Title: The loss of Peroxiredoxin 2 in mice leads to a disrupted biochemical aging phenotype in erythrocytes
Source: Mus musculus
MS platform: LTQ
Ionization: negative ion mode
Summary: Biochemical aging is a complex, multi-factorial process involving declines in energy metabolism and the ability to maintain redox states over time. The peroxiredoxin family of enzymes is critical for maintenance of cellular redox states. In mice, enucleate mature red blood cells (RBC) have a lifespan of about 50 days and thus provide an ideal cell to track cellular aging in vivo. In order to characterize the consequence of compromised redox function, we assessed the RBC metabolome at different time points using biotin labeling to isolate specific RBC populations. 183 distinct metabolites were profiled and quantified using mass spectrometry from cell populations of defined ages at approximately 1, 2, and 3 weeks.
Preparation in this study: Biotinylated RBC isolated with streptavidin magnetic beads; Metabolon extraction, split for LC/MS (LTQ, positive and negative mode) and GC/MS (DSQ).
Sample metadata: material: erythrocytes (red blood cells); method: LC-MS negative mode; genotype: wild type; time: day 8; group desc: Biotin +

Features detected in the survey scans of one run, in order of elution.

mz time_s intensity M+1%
324.8 217 1.3e3 -
304.0 217 2.5e3 -
303.3 217 2.4e3 -
375.1 217 1.6e3 -
242.0 218 5.6e3 -
280.4 218 2.4e3 -
502.2 218 1.9e3 -
308.2 218 1.6e3 -
132.3 218 5.5e3 -
267.0 218 2.6e3 -
344.3 218 1.9e3 -
288.6 218 1.8e3 -
451.2 218 1.8e3 -
398.5 218 1.4e3 -
221.1 218 4.4e3 -
224.1 218 4.0e3 -
485.5 218 1.9e3 -
388.8 218 1.6e3 -
156.3 219 2.2e3 -
382.6 219 1.7e3 -
327.3 219 1.7e3 -
342.7 219 1.5e3 -
620.2 219 1.4e3 -
144.3 219 7.6e3 -
330.7 219 3.2e3 -
333.6 219 3.1e3 -
418.2 219 2.5e3 -
325.2 220 4.1e3 -
258.7 220 2.3e3 -
440.0 220 2.0e3 -
416.5 220 1.8e3 -
524.1 220 1.7e3 -
500.9 220 1.7e3 -
425.9 220 1.4e3 -
329.4 220 1.7e3 -
174.2 221 2.0e3 -
474.7 221 1.9e3 -
415.3 221 1.7e3 -
437.1 221 1.7e3 -
326.3 221 2.0e3 -
